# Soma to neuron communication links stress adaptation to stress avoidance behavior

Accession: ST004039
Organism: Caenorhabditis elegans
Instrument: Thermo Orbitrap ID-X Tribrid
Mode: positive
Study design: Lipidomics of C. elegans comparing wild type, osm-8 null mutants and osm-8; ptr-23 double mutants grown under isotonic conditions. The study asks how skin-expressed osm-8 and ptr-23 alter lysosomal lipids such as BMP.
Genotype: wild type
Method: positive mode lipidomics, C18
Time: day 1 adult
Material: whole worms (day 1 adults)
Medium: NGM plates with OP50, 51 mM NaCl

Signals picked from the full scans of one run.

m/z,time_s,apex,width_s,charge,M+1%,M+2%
269.1381,37,2.0e5,50,-,-,-
461.2727,39,2.1e6,8,-,-,-
308.1339,39,1.2e6,5,-,-,-
344.2278,39,9.3e5,6,-,-,-
291.1074,39,8.4e5,5,-,-,-
284.1605,39,5.9e5,8,-,-,-
300.2016,39,4.3e5,6,-,-,-
377.1456,39,3.9e5,5,-,-,-
419.1448,39,2.9e5,12,-,-,-
284.0988,39,2.5e5,6,-,-,-
564.3590,39,2.4e5,6,-,-,-
818.3591,39,2.4e5,9,-,-,-
289.0917,39,2.1e5,9,-,-,-
282.0972,39,2.1e5,14,-,-,-
297.2060,39,2.0e5,6,-,-,-
416.2276,40,1.3e6,6,-,-,-
399.1550,40,1.2e6,6,-,-,-
283.1750,40,9.5e5,6,-,-,-
388.2540,40,8.4e5,6,-,-,-
432.2801,40,7.5e5,6,-,-,-
503.3201,40,6.7e5,9,-,-,-
476.3064,40,6.5e5,6,-,-,-
574.2858,40,4.2e5,6,-,-,-
327.2013,40,4.1e5,6,-,-,-
520.3328,40,4.0e5,6,-,-,-
562.3210,40,2.5e5,8,-,-,-
362.1810,40,2.3e5,8,-,-,-
282.2274,42,1.6e6,8,-,-,-
616.3843,42,1.2e6,5,1,39,-
477.3798,42,9.2e5,5,-,-,-
326.2535,42,7.8e5,5,-,-,-
255.2429,42,5.4e5,8,-,-,-
257.2223,42,4.6e5,9,-,-,-
356.2696,42,4.6e5,8,-,-,-
270.2176,42,4.5e5,9,-,-,-
269.2223,42,4.4e5,14,-,-,-
511.2803,42,4.2e5,6,-,-,-
266.2325,42,4.0e5,8,-,-,-
255.2066,42,3.8e5,14,-,-,-
350.1807,42,3.7e5,11,-,-,-
558.3425,42,3.0e5,9,-,-,-
284.2332,42,3.0e5,5,-,-,-
349.1351,42,3.0e5,6,-,-,-
525.2969,42,2.9e5,8,-,-,-
262.2376,42,2.8e5,8,-,-,-
256.2019,42,2.8e5,5,-,-,-
393.2095,42,2.5e5,6,-,-,-
504.2800,42,2.5e5,23,-,-,-
283.2379,42,2.3e5,17,-,-,-
532.3471,42,1.9e5,9,-,-,-
253.1909,42,1.9e5,14,-,-,-
437.2356,42,1.8e5,8,-,-,-
518.3111,43,1.4e6,8,-,-,-
513.2957,43,9.6e5,6,-,-,-
514.3161,43,7.6e5,8,1,34,-
261.1307,43,7.4e5,8,-,-,-
305.1570,43,6.1e5,8,-,-,-
541.3273,43,5.7e5,6,1,37,-
602.3687,43,5.6e5,6,-,-,-
271.2380,43,4.5e5,11,-,-,-
453.2091,43,3.8e5,14,-,-,-
349.1832,43,3.6e5,6,-,-,-
314.1961,43,3.5e5,15,-,-,-
435.3330,43,2.9e5,6,-,-,-
293.1731,43,1.7e5,28,-,-,-
266.1474,45,1.8e6,6,-,-,-
272.1961,45,9.1e5,6,-,-,-
277.1047,45,7.3e5,8,-,-,-
321.1308,45,7.1e5,8,-,-,-
252.1318,45,6.1e5,6,-,-,-
253.2274,45,4.4e5,9,-,-,-
268.1056,45,4.1e5,6,-,-,-
269.2587,45,1.6e5,8,-,-,-
294.2539,45,1.6e5,6,-,-,-
316.1989,46,1.1e6,6,-,-,-
270.2038,46,1.0e6,5,-,-,-
313.0894,46,1.0e6,8,-,-,-
267.1801,46,1.0e6,6,-,-,-
329.0632,46,9.5e5,6,-,-,-
272.2583,46,8.9e5,8,-,-,-
258.2426,46,4.4e5,9,-,-,-
285.2535,46,3.9e5,8,-,-,-
258.1698,46,3.5e5,12,-,-,-
343.1296,46,3.4e5,12,-,-,-
265.2273,46,1.9e5,11,-,-,-
283.2307,46,1.9e5,6,-,-,-
362.7589,48,1.9e6,6,2,33,-
348.2103,48,1.2e6,5,-,-,-
314.2326,48,1.0e6,8,1,17,-
354.1676,48,9.9e5,6,-,-,-
529.3846,48,9.4e5,6,1,48,-
585.3746,48,8.5e5,6,-,-,-
278.1856,48,8.3e5,8,-,-,-
427.1861,48,8.2e5,6,-,-,-
300.2168,48,7.4e5,6,-,-,-
268.2118,48,4.8e5,14,-,-,-
402.2849,48,4.4e5,12,-,-,-
604.4065,48,3.9e5,9,-,-,-
274.2376,48,3.1e5,20,-,-,-
455.3477,48,2.6e5,6,-,-,-
